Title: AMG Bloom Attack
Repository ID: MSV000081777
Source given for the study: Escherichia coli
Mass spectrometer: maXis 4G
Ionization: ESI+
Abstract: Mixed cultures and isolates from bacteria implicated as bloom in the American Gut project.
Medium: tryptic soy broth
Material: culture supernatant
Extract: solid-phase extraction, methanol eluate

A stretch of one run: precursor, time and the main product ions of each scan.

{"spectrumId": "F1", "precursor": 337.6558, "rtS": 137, "mass": [84.0694, 86.0848, 110.0566, 116.0558, 120.0658, 129.0868, 136.0590, 233.1003, 244.1350, 299.1687], "y": [5820, 1411, 1326, 10000, 1672, 2310, 4993, 895, 878, 2844]}

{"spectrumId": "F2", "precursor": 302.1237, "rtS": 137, "mass": [84.0708, 86.0855, 110.0577, 116.0563, 129.0858, 130.0326, 136.0580, 183.0901, 197.1057, 244.1005], "y": [2673, 10000, 1951, 1931, 1667, 1920, 2274, 2341, 2764, 2014]}

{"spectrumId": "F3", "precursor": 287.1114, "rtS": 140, "mass": [112.0665, 113.0515, 116.0505, 120.0588, 127.0639, 142.0726, 169.0795, 186.1028, 214.0933, 215.0962], "y": [1008, 629, 10000, 1097, 1243, 3875, 1809, 1930, 6904, 679]}

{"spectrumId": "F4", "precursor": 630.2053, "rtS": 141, "mass": [120.0577, 129.0777, 130.0249, 147.0484, 240.0891, 244.0828, 245.0851, 369.1229, 391.1240, 630.2059], "y": [812, 1866, 613, 1621, 670, 5972, 725, 479, 636, 10000]}

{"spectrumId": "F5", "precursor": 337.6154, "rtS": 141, "mass": [130.0248, 136.0497, 143.0904, 147.0482, 171.0810, 227.0585, 233.0842, 244.0827, 245.0862, 261.0738], "y": [1292, 1059, 7241, 1740, 1405, 1157, 1716, 10000, 816, 1281]}

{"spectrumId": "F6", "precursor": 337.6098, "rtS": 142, "mass": [120.0566, 130.0221, 136.0476, 143.0883, 147.0455, 171.0766, 227.0555, 233.0807, 244.0787, 261.0696], "y": [1692, 1263, 1720, 9961, 1720, 2969, 1066, 1499, 10000, 1309]}

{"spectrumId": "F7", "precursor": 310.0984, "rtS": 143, "mass": [84.0621, 104.0295, 120.0536, 129.0729, 130.0572, 147.0798, 217.0854, 226.1048, 244.1115, 245.0746], "y": [1378, 7329, 1732, 978, 947, 1382, 1565, 817, 10000, 1334]}

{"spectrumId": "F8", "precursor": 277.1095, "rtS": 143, "mass": [84.0254, 86.0767, 130.0206, 147.0432, 169.0951, 183.1084, 197.0851, 211.0973, 227.0516, 244.0754], "y": [5264, 7021, 4978, 2284, 2559, 3711, 1885, 10000, 3027, 6465]}

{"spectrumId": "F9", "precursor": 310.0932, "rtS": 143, "mass": [84.0607, 104.0276, 116.0425, 120.0511, 147.0772, 217.0827, 226.1011, 244.1077, 245.0882, 245.1104], "y": [2355, 9570, 1855, 2445, 1813, 1445, 1137, 10000, 1405, 1284]}

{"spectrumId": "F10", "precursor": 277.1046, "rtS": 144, "mass": [84.0240, 84.0619, 86.0758, 130.0186, 136.0433, 169.0933, 183.1035, 211.0953, 227.0494, 244.0702], "y": [4739, 2065, 9395, 5005, 2343, 2438, 3450, 10000, 1847, 6992]}

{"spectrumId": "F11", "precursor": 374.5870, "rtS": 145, "mass": [104.0244, 147.0726, 167.0360, 185.0419, 215.0266, 217.0747, 226.0935, 233.0322, 244.0992, 245.0809], "y": [821, 1394, 6509, 3193, 1010, 1700, 880, 3928, 10000, 1345]}

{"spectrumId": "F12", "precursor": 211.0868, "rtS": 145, "mass": [86.0729, 98.0319, 114.0588, 138.0887, 154.0317, 155.0384, 155.1125, 183.0995, 184.1032, 211.0867], "y": [847, 156, 352, 477, 1193, 194, 254, 1138, 163, 10000]}

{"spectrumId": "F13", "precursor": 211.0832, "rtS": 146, "mass": [86.0714, 98.0313, 114.0574, 138.0881, 154.0293, 155.0342, 155.1090, 183.0963, 195.0347, 211.0832], "y": [1229, 441, 274, 406, 1144, 172, 381, 1066, 181, 10000]}

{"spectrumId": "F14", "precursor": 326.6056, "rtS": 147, "mass": [86.0700, 130.0098, 147.0312, 169.0818, 185.1085, 197.0681, 213.0949, 227.0334, 244.0547, 310.1187], "y": [3325, 1438, 1986, 2318, 4167, 1481, 1766, 1512, 10000, 1470]}

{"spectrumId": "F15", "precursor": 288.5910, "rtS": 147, "mass": [86.0697, 110.0376, 111.0390, 116.0349, 117.0377, 178.0798, 223.0873, 224.0908, 251.0738, 252.0764], "y": [3120, 10000, 438, 8589, 439, 2272, 4165, 455, 5015, 527]}

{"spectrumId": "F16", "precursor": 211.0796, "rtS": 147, "mass": [86.0696, 98.0277, 114.0574, 138.0853, 154.0252, 155.0335, 155.1047, 183.0919, 195.0325, 211.0797], "y": [1677, 627, 556, 555, 1313, 219, 506, 1322, 240, 10000]}

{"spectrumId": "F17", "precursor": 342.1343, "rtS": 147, "mass": [86.0698, 183.0939, 211.0792, 229.0852, 230.0879, 342.1351], "y": [1395, 758, 811, 10000, 930, 1992]}

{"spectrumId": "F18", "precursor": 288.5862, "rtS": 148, "mass": [86.0684, 110.0355, 111.0374, 116.0330, 138.0218, 161.0578, 178.0767, 223.0840, 251.0699, 252.0715], "y": [2656, 10000, 431, 7651, 472, 442, 2412, 4294, 4407, 516]}

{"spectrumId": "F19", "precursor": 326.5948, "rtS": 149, "mass": [86.0673, 130.0059, 147.0262, 169.0762, 185.1023, 197.0619, 213.0884, 227.0255, 244.0465, 310.1081], "y": [3953, 1521, 2322, 2261, 4546, 1534, 1708, 1628, 10000, 1361]}

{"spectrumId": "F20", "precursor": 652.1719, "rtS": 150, "mass": [147.0239, 169.0735, 185.0990, 213.0842, 244.0425, 245.0435, 310.1024, 409.1355, 440.0943, 652.1713], "y": [1674, 1589, 1002, 1066, 10000, 1213, 1034, 1605, 3728, 1814]}

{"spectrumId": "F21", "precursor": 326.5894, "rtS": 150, "mass": [86.0652, 128.0612, 147.0242, 169.0733, 185.1000, 197.0585, 213.0842, 227.0222, 244.0429, 310.1024], "y": [4016, 2671, 2134, 2361, 3552, 1443, 1930, 1592, 10000, 1508]}

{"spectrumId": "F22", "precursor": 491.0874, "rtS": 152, "mass": [120.0318, 136.0203, 229.0622, 230.0652, 235.0485, 245.0295, 263.0331, 344.0439], "y": [469, 2566, 10000, 1248, 1006, 826, 526, 539]}

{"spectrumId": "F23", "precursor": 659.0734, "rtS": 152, "mass": [120.0315, 217.0450, 245.0145, 246.0163, 268.0565, 387.0833, 415.0663, 489.0366, 490.0387, 659.0737], "y": [759, 2235, 10000, 1278, 1016, 809, 1758, 6973, 1768, 2703]}

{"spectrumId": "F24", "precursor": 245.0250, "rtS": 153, "mass": [98.0194, 103.0103, 120.0298, 121.0330, 153.0023, 154.0087, 155.0136, 172.0395, 217.0412, 245.0253], "y": [356, 306, 3586, 275, 570, 4492, 213, 801, 957, 10000]}

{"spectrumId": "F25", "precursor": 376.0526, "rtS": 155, "mass": [86.0574, 120.0256, 217.0354, 229.0508, 230.0529, 245.0174, 376.0520], "y": [560, 4060, 2206, 10000, 939, 1902, 3359]}

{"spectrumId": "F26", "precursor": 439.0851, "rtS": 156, "mass": [86.0555, 116.0156, 183.0632, 211.0450, 212.0474, 229.0470, 324.0760, 325.0778, 326.0543, 439.0852], "y": [3127, 1903, 4375, 10000, 1065, 3730, 5977, 1058, 3538, 7305]}

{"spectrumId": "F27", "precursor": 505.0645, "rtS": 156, "mass": [86.0557, 136.0112, 229.0471, 230.0491, 249.0428, 277.0240], "y": [544, 2096, 10000, 1249, 1040, 362]}

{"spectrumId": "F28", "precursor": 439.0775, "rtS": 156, "mass": [86.0540, 116.0139, 183.0599, 211.0415, 212.0437, 229.0431, 324.0705, 325.0728, 326.0490, 439.0773], "y": [2922, 1676, 3989, 10000, 1031, 3442, 5029, 894, 3167, 6226]}

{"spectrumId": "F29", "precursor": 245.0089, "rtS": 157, "mass": [98.0116, 103.0038, 120.0220, 121.0250, 125.0107, 152.9912, 153.9980, 172.0281, 217.0296, 245.0089], "y": [1131, 188, 5854, 521, 235, 393, 3809, 450, 718, 10000]}

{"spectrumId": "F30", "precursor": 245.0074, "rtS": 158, "mass": [98.0123, 120.0211, 121.0263, 126.0157, 137.0031, 152.9905, 153.9971, 172.0299, 217.0275, 245.0071], "y": [1328, 6860, 408, 231, 315, 396, 3350, 692, 955, 10000]}

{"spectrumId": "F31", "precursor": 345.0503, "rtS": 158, "mass": [86.0538, 110.0167, 116.0130, 165.9789, 178.0461, 217.0430, 223.0453, 229.0419, 251.0265, 252.0290], "y": [2668, 10000, 4036, 878, 3257, 809, 4961, 6265, 8125, 1039]}

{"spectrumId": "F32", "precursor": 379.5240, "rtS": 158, "mass": [102.0054, 118.0288, 120.0219, 143.0483, 171.0291, 217.0284, 226.9922, 245.0094, 268.0351, 344.0149], "y": [4956, 10000, 5269, 5454, 4136, 8545, 6895, 7759, 4758, 6841]}

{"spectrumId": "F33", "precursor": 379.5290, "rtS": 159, "mass": [102.0059, 118.0300, 120.0243, 143.0499, 171.0317, 217.0310, 226.9957, 245.0120, 268.0394, 344.0182], "y": [4880, 10000, 4873, 6519, 4651, 8999, 5132, 7378, 5044, 6968]}

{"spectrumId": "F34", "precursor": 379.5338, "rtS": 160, "mass": [102.0084, 118.0324, 120.0256, 143.0527, 171.0351, 217.0337, 226.9988, 245.0159, 268.0425, 344.0241], "y": [6519, 10000, 4790, 6519, 6372, 8252, 4866, 7339, 5239, 6206]}

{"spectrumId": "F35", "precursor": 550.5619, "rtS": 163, "mass": [136.0185, 155.0162, 212.9975, 217.0424, 230.0174, 231.0198, 235.0455, 263.0290, 337.0828, 365.0654], "y": [2438, 1442, 938, 1143, 10000, 1057, 1545, 820, 1224, 1727]}

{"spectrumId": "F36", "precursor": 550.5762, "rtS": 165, "mass": [136.0219, 155.0205, 183.0774, 217.0484, 230.0235, 231.0232, 235.0517, 245.0323, 337.0908, 365.0757], "y": [3066, 1978, 1049, 1562, 10000, 1256, 1753, 1117, 1294, 2036]}

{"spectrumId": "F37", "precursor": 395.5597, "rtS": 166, "mass": [86.0643, 110.0297, 116.0278, 120.0349, 136.0231, 145.0222, 217.0524, 229.0060, 229.0657, 245.0282], "y": [3721, 1898, 3076, 3962, 10000, 2849, 2202, 2000, 6948, 2266]}

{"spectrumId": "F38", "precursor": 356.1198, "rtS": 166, "mass": [86.0630, 98.0595, 132.0499, 154.1001, 197.0887, 211.1012, 239.0868, 243.0788, 354.0627, 356.1206], "y": [2793, 1146, 1461, 7119, 2078, 1031, 3096, 10000, 1074, 6489]}

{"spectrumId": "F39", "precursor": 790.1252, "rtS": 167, "mass": [120.0357, 136.0256, 155.0248, 217.0538, 229.0712, 233.0426, 261.0273, 286.0715, 383.0886, 790.1236], "y": [1119, 1746, 1411, 884, 3811, 1180, 760, 1680, 1973, 10000]}

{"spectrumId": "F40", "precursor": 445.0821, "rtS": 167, "mass": [136.0259, 155.0241, 217.0537, 229.0707, 235.0582, 245.0394, 263.0426, 286.0710, 383.0893, 399.0567], "y": [10000, 1248, 2627, 4680, 5371, 1935, 1455, 1088, 5151, 3267]}

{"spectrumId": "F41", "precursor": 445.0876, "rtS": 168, "mass": [136.0273, 155.0269, 217.0566, 229.0742, 235.0613, 245.0416, 263.0467, 383.0933, 384.0965, 399.0626], "y": [10000, 1969, 2546, 5488, 5811, 2017, 1885, 5630, 1375, 2979]}

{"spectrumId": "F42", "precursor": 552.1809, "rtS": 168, "mass": [86.0657, 183.0853, 211.0692, 229.0745, 230.0333, 230.0768, 324.1138, 342.1174, 439.1341, 552.1804], "y": [2102, 2791, 3215, 10000, 1489, 1050, 2668, 1156, 1001, 8569]}

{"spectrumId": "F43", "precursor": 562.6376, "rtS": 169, "mass": [118.0473, 120.0414, 171.0934, 199.0433, 199.0794, 217.0627, 227.0287, 245.0475, 342.0698, 344.0698], "y": [3735, 3462, 6509, 3311, 4004, 2817, 5088, 2866, 3374, 10000]}

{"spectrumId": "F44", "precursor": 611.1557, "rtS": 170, "mass": [86.0690, 120.0423, 169.0804, 197.0665, 229.0839, 245.0370, 246.0416, 296.1050, 395.1423, 583.1411], "y": [1212, 676, 1572, 1742, 696, 10000, 1159, 1571, 1121, 1554]}

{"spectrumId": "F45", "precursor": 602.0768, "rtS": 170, "mass": [116.0335, 120.0421, 167.0286, 217.0650, 245.0525, 340.0246, 360.0793, 361.0842, 459.0630, 487.0498], "y": [5562, 3508, 3418, 8994, 6143, 8481, 10000, 2915, 4897, 2642]}

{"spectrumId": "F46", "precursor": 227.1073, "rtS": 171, "mass": [86.0711, 98.0638, 114.0575, 138.0303, 154.1116, 155.1157, 182.0989, 183.0968, 199.1255, 227.1071], "y": [4358, 729, 2876, 344, 1542, 394, 738, 402, 1467, 10000]}

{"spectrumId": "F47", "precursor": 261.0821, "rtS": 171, "mass": [86.0712, 103.0235, 105.0388, 114.0563, 120.0443, 121.0475, 188.0874, 216.0730, 233.0956, 261.0815], "y": [1865, 410, 593, 536, 10000, 521, 1250, 574, 1835, 6929]}

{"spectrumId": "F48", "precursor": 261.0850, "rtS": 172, "mass": [86.0710, 91.0327, 113.0015, 120.0458, 121.0490, 148.0323, 188.0879, 216.0715, 233.0998, 261.0853], "y": [4294, 692, 1158, 10000, 1048, 616, 2343, 1158, 3323, 9683]}

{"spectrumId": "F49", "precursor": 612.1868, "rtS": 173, "mass": [171.1024, 174.0182, 199.0900, 227.0406, 245.0474, 259.0844, 287.0722, 288.0745, 344.0879, 583.1649], "y": [2345, 7524, 5166, 2106, 6348, 4224, 10000, 1727, 6948, 2981]}

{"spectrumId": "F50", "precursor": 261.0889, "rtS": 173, "mass": [86.0727, 91.0286, 105.0412, 120.0481, 136.0433, 188.0915, 206.0361, 216.0780, 233.1021, 261.0870], "y": [2056, 1166, 769, 10000, 793, 2175, 1130, 1082, 1382, 6201]}

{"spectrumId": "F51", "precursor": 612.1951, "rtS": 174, "mass": [86.0741, 120.0501, 171.1048, 174.0209, 199.0927, 245.0512, 259.0907, 287.0752, 344.0914, 583.1691], "y": [1875, 2269, 2568, 10000, 4692, 4309, 2649, 7544, 4570, 1908]}

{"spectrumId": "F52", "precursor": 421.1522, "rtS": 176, "mass": [151.0889, 152.0937, 179.0780, 207.0673, 208.0699, 215.0914, 216.0939], "y": [7153, 400, 1288, 10000, 1191, 7329, 792]}

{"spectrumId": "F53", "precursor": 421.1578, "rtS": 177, "mass": [116.0475, 120.0560, 137.0454, 151.0920, 152.0909, 179.0817, 207.0698, 208.0735, 215.0951, 216.0944], "y": [382, 401, 451, 8325, 1027, 1650, 10000, 1437, 7041, 668]}

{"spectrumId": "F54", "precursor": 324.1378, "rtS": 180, "mass": [137.0482, 150.0536, 151.0593, 151.0979, 178.0445, 179.0877, 180.0906, 207.0777, 208.0823, 324.1377], "y": [561, 466, 221, 748, 224, 2432, 292, 2024, 309, 10000]}

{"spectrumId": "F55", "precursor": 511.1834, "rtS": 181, "mass": [130.0465, 227.0856, 228.0895, 229.1230, 255.0770, 256.0793, 283.0682, 284.0691, 380.1067], "y": [2028, 4355, 670, 1870, 10000, 1622, 4155, 625, 658]}

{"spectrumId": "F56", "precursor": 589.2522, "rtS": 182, "mass": [151.0284, 152.0137, 163.0273, 184.0497, 219.0820, 229.1229, 236.1067, 264.0980, 326.1620, 327.1630], "y": [2944, 1030, 1672, 1385, 2491, 2671, 3245, 2151, 10000, 1389]}

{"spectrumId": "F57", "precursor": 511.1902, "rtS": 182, "mass": [130.0483, 227.0889, 228.0921, 229.1252, 230.1283, 255.0803, 256.0823, 283.0722, 284.0745, 380.1121], "y": [2810, 5474, 997, 1887, 474, 10000, 1588, 4358, 712, 629]}

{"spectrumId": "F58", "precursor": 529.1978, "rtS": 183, "mass": [130.0477, 158.0388, 227.0885, 228.0905, 229.1256, 255.0805, 256.0839, 283.0717, 284.0761, 380.1096], "y": [4595, 598, 8555, 1378, 3022, 10000, 1637, 5332, 606, 961]}

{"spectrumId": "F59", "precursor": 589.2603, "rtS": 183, "mass": [151.0311, 152.0167, 163.0301, 184.0517, 219.0849, 229.1254, 236.1093, 264.1014, 326.1669, 327.1706], "y": [3521, 983, 1639, 2588, 2203, 3579, 3103, 3328, 10000, 1605]}

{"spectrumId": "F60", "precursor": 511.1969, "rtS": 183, "mass": [120.0672, 130.0494, 227.0918, 228.0951, 229.1288, 245.0848, 255.0837, 256.0855, 283.0740, 284.0795], "y": [629, 3342, 5947, 869, 1962, 1000, 10000, 1393, 4148, 778]}

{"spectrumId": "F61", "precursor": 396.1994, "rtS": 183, "mass": [86.0860, 126.0778, 154.0682, 185.0854, 195.0689, 212.0947, 213.0938, 229.1278, 325.1667, 353.1554], "y": [1582, 1533, 2092, 2664, 1521, 7881, 3650, 10000, 2178, 6436]}

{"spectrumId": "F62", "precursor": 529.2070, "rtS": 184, "mass": [86.0847, 130.0500, 227.0919, 228.0916, 229.1284, 230.1333, 255.0842, 256.0906, 283.0756, 284.0779], "y": [1171, 5493, 9653, 1917, 7271, 1660, 8618, 2266, 10000, 1536]}

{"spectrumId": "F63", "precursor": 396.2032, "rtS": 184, "mass": [86.0886, 154.0735, 195.0702, 212.0964, 213.1020, 223.0656, 223.1244, 229.1307, 325.1700, 353.1640], "y": [2834, 2288, 2041, 9658, 1891, 1531, 1512, 10000, 3611, 6123]}

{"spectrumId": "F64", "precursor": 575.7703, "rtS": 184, "mass": [86.0876, 98.0863, 120.0700, 197.1437, 217.1093, 225.1369, 227.0825, 229.1326, 344.1478, 555.2793], "y": [3760, 3279, 2993, 6362, 3008, 2827, 3684, 2617, 10000, 2798]}

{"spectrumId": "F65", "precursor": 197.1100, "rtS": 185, "mass": [98.0498, 100.0668, 123.0792, 136.0865, 139.1031, 141.1299, 149.0957, 154.0582, 187.0820, 197.1087], "y": [475, 753, 673, 535, 594, 594, 2238, 1821, 555, 10000]}

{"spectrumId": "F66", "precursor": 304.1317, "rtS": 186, "mass": [171.0567, 184.0629, 188.1269, 192.0882, 230.0634, 231.0694, 234.1305, 286.1243, 287.1306, 304.1354], "y": [1835, 941, 2832, 970, 10000, 1074, 1606, 3936, 884, 3433]}

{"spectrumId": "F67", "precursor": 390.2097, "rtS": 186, "mass": [120.0703, 130.0547, 132.0703, 188.1291, 189.1337, 245.1465, 273.1399, 277.1335, 278.1369, 390.2105], "y": [2166, 1287, 4756, 10000, 1083, 2727, 4170, 8848, 1569, 7129]}

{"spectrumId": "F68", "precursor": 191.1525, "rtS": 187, "mass": [77.0571, 91.0699, 99.0755, 115.1051, 117.0856, 150.0891, 151.0753, 168.0076, 173.1465, 191.1550], "y": [1229, 458, 626, 10000, 530, 674, 578, 699, 1445, 651]}

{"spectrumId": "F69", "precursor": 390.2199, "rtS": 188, "mass": [120.0743, 132.0741, 159.0960, 188.1349, 189.1361, 245.1542, 273.1470, 277.1407, 278.1404, 390.2191], "y": [1998, 4597, 1220, 10000, 1206, 2859, 3328, 6914, 1331, 5239]}

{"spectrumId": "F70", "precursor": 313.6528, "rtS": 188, "mass": [86.0919, 116.0642, 160.0424, 178.0520, 188.0347, 206.0461, 273.1210, 274.1238, 301.1157, 302.1173], "y": [2034, 7739, 643, 6914, 894, 4976, 10000, 1418, 5322, 1028]}

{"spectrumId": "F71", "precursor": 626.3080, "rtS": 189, "mass": [178.0547, 183.1430, 206.0490, 211.1371, 273.1249, 301.1193, 326.1966, 327.1992, 398.1689, 511.2491], "y": [5430, 4182, 4407, 7993, 9814, 6768, 10000, 1975, 8320, 1837]}

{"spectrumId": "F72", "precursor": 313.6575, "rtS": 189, "mass": [86.0928, 116.0663, 160.0450, 178.0549, 183.1443, 206.0486, 273.1252, 274.1289, 301.1192, 302.1218], "y": [1783, 7583, 847, 6157, 933, 4409, 10000, 1519, 7280, 736]}

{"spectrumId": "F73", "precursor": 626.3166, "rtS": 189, "mass": [178.0576, 183.1452, 206.0517, 211.1393, 273.1288, 301.1229, 326.2013, 327.2036, 398.1744, 511.2567], "y": [4387, 4158, 3818, 7280, 9146, 6470, 10000, 1815, 7793, 1931]}

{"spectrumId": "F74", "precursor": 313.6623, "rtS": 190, "mass": [86.0951, 116.0680, 160.0467, 178.0572, 188.0416, 206.0524, 273.1296, 274.1314, 301.1237, 302.1259], "y": [1945, 6958, 1140, 6719, 906, 3745, 10000, 1049, 4897, 1373]}

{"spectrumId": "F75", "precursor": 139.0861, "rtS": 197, "mass": [80.0492, 82.0635, 109.0782, 111.0617, 121.0739, 123.0530, 139.0835], "y": [574, 912, 709, 507, 3682, 878, 10000]}

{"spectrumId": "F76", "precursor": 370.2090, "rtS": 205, "mass": [178.0594, 183.1484, 206.0541, 211.1439, 229.1550, 230.1547, 273.1340, 274.1389, 301.1286, 302.1350], "y": [5601, 1782, 3940, 1719, 8325, 993, 10000, 2126, 9678, 1814]}

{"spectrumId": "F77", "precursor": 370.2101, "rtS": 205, "mass": [86.0960, 178.0600, 183.1475, 206.0567, 211.1443, 229.1550, 273.1339, 274.1357, 301.1299, 302.1316], "y": [2058, 3191, 1736, 3508, 1119, 7300, 10000, 1683, 9404, 1102]}

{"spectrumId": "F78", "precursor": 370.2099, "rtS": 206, "mass": [160.0566, 178.0632, 183.1496, 188.0468, 206.0559, 211.1457, 229.1528, 273.1343, 301.1280, 302.1316], "y": [1125, 5591, 1837, 1389, 4766, 1803, 7817, 10000, 8452, 1045]}

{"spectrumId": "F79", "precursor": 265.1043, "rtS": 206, "mass": [99.0841, 136.0438, 149.0582, 166.0861, 191.0621, 193.0082, 198.1040, 210.1057, 225.0424, 265.1055], "y": [1210, 854, 1210, 890, 925, 1103, 1139, 1494, 1531, 10000]}

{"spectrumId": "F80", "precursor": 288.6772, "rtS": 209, "mass": [110.0696, 116.0702, 178.1242, 190.1273, 213.0633, 223.1534, 237.0197, 245.1531, 251.1512, 253.1101], "y": [7930, 10000, 1195, 1195, 1434, 3467, 1434, 1434, 3706, 1593]}

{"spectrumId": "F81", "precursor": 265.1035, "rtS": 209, "mass": [115.1134, 154.9901, 166.0901, 206.1315, 213.0879, 218.0593, 220.0516, 224.0688, 246.1044, 265.1046], "y": [1323, 1250, 1250, 1213, 1471, 1103, 992, 1581, 956, 10000]}

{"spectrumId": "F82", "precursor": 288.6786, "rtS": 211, "mass": [93.0452, 110.0696, 116.0711, 117.0717, 122.0822, 174.1094, 223.1566, 248.0480, 251.1537, 265.1372], "y": [1150, 9614, 10000, 1406, 1693, 1182, 2333, 1182, 2141, 1533]}

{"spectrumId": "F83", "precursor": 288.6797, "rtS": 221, "mass": [86.0938, 110.0704, 116.0718, 178.1345, 223.1570, 237.0898, 242.1512, 243.1563, 251.1529, 287.1412], "y": [3042, 10000, 2749, 1708, 2208, 1708, 3416, 1666, 3416, 3333]}

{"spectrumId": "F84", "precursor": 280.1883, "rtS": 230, "mass": [86.0927, 98.9242, 105.0719, 178.0498, 188.8953, 209.1166, 211.9405, 236.1158, 275.0438, 280.1917], "y": [1869, 1010, 1313, 1262, 1414, 1414, 1010, 1364, 1061, 10000]}

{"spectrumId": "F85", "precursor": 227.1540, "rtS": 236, "mass": [80.0490, 149.0654, 150.9576, 153.1325, 162.0111, 173.0153, 181.0960, 209.0840, 212.1449, 227.1571], "y": [625, 788, 679, 1168, 1196, 652, 2065, 679, 652, 10000]}

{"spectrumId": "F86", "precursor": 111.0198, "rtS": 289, "mass": [78.9993, 88.0056, 88.0251, 96.0078, 97.0084, 98.0065, 105.0147, 106.0150, 107.0116, 108.0194], "y": [2106, 6284, 1024, 1082, 10000, 1696, 2632, 9268, 2368, 1053]}

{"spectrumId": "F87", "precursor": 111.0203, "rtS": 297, "mass": [84.9972, 87.0035, 88.0044, 89.0013, 96.0078, 97.0094, 98.0040, 106.0150, 107.0121, 109.0186], "y": [534, 1274, 1990, 643, 692, 10000, 1736, 3567, 2998, 607]}

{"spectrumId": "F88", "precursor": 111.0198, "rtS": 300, "mass": [88.0035, 89.0015, 96.0076, 97.0092, 98.0067, 99.0344, 100.0149, 106.0148, 107.0121, 109.0185], "y": [5762, 1118, 1140, 10000, 3608, 823, 823, 5127, 1814, 2891]}

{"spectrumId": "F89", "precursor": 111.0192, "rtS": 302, "mass": [78.0033, 78.9984, 87.0027, 88.0036, 88.0239, 97.0093, 97.0348, 97.9991, 106.0148, 107.0123], "y": [512, 466, 963, 1305, 652, 10000, 792, 621, 3572, 544]}

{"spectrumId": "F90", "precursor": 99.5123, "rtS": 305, "mass": [83.9935, 87.0023, 88.0025, 88.0235, 92.9455, 96.0093, 97.0077, 97.0256, 98.0049], "y": [3362, 2069, 6035, 3018, 1724, 4568, 10000, 3621, 2500]}

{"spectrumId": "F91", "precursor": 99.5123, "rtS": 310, "mass": [86.9964, 88.0039, 88.0226, 90.9483, 95.8653, 96.0130, 97.0088, 98.0064], "y": [946, 5137, 2297, 1261, 630, 1892, 10000, 2927]}

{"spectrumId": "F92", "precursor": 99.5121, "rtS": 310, "mass": [88.0016, 88.0216, 92.9476, 97.0104, 97.0292, 97.0693, 97.1051, 97.9927], "y": [4768, 10000, 3384, 9385, 3384, 2769, 2153, 2153]}

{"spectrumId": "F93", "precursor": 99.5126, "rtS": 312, "mass": [87.0051, 88.0050, 88.0221, 97.0091, 98.0074], "y": [1840, 1877, 1571, 10000, 1840]}

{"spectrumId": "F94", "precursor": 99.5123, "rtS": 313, "mass": [78.9995, 87.0064, 87.9930, 88.0062, 97.0091, 97.0273], "y": [1965, 762, 909, 1202, 10000, 1554]}

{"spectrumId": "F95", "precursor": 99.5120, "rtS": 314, "mass": [78.9981, 88.0046, 88.0202, 88.9304, 97.0092, 97.0281, 97.9986], "y": [1405, 1285, 2129, 522, 10000, 3252, 1366]}

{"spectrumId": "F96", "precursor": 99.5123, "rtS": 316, "mass": [77.9970, 84.9924, 87.0021, 88.0237, 89.0042, 96.0104, 96.9835, 97.0087, 97.0289], "y": [1218, 738, 922, 1992, 1218, 1218, 701, 10000, 1550]}

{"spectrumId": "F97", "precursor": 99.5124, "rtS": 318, "mass": [74.9359, 74.9780, 79.0032, 86.9914, 87.0052, 88.0022, 89.8746, 96.9883, 97.0101], "y": [2388, 806, 1226, 710, 1000, 1420, 484, 968, 10000]}

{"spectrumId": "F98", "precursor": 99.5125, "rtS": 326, "mass": [74.9160, 79.0167, 88.0023, 97.0099, 98.0085], "y": [458, 831, 1776, 10000, 2206]}

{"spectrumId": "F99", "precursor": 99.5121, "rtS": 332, "mass": [74.9362, 84.9370, 88.0025, 88.0234, 89.0071, 92.9448, 97.0095], "y": [674, 762, 1027, 704, 850, 733, 10000]}

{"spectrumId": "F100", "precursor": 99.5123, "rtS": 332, "mass": [76.9200, 79.0204, 88.0020, 88.0227, 88.0477, 97.0097], "y": [745, 1010, 553, 938, 1010, 10000]}

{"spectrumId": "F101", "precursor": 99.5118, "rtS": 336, "mass": [74.9473, 78.9998, 80.9732, 88.0034, 88.0207, 97.0083, 97.0276, 98.0061], "y": [886, 1561, 1097, 5825, 1140, 10000, 3967, 2448]}

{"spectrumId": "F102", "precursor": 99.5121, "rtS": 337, "mass": [87.0053, 87.9373, 88.0053, 97.0081], "y": [1230, 1349, 4485, 10000]}

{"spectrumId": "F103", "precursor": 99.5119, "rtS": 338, "mass": [76.9356, 83.9998, 88.0063, 97.0104, 98.0077], "y": [654, 795, 1790, 10000, 1790]}

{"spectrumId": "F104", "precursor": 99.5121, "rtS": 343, "mass": [74.9332, 87.0039, 88.0039, 88.0256, 92.9504, 97.0100, 97.0297, 98.0065], "y": [878, 784, 4514, 1066, 878, 10000, 1787, 2727]}

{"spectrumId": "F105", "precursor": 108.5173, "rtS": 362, "mass": [88.0020, 96.0099, 97.0105, 98.0165], "y": [3684, 6577, 10000, 3289]}

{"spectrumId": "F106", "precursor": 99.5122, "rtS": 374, "mass": [74.9372, 78.9999, 88.0074, 90.0021, 92.9492, 97.0099], "y": [1357, 1482, 3828, 1357, 1111, 10000]}

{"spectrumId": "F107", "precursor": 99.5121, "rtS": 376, "mass": [88.0022, 89.0002, 95.0171, 97.0097], "y": [3672, 804, 1154, 10000]}

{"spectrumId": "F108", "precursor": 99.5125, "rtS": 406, "mass": [78.9967, 88.0055, 92.9479, 97.0098, 98.0062], "y": [1235, 4939, 555, 10000, 1049]}

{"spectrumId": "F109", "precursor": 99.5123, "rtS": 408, "mass": [74.9387, 88.0063, 89.0016, 94.9395, 96.9314, 97.0070], "y": [1666, 10000, 4761, 1904, 952, 6587]}

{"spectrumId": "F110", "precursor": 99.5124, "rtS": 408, "mass": [78.9969, 88.0037, 96.9699, 97.0102, 98.0064], "y": [409, 2454, 368, 10000, 654]}

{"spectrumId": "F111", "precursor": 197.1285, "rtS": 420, "mass": [98.0596, 125.1170, 125.9651, 169.1400, 190.9606, 197.1310], "y": [1582, 506, 791, 949, 759, 10000]}

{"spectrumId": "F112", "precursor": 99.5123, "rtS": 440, "mass": [88.0028, 88.0274, 91.9694, 97.0087, 97.9940], "y": [4067, 1752, 904, 10000, 1243]}

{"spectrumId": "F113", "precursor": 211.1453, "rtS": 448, "mass": [86.0963, 87.1014, 98.0630, 150.0611, 154.0739, 167.1519, 183.1388, 195.0954, 199.0606, 211.1460], "y": [1158, 2026, 895, 1263, 1158, 710, 632, 658, 1105, 10000]}

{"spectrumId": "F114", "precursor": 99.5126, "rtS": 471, "mass": [88.0041, 97.0093], "y": [5020, 10000]}

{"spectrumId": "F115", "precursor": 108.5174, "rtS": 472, "mass": [76.9344, 94.0132, 96.0105, 106.0137], "y": [4221, 9111, 8223, 10000]}

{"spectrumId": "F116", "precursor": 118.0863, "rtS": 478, "mass": [74.9378, 76.9327, 93.9431, 94.9428, 97.9460, 111.9545, 118.0842], "y": [588, 1177, 588, 1177, 722, 562, 10000]}

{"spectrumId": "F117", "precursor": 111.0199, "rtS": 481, "mass": [79.9969, 83.9992, 88.0049, 89.0060, 90.0393, 97.0095, 98.0067, 106.0145, 107.0111, 109.0223], "y": [496, 407, 1666, 458, 420, 10000, 1705, 8179, 2150, 878]}

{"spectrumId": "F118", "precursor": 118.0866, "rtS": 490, "mass": [75.0583, 118.0868], "y": [784, 10000]}
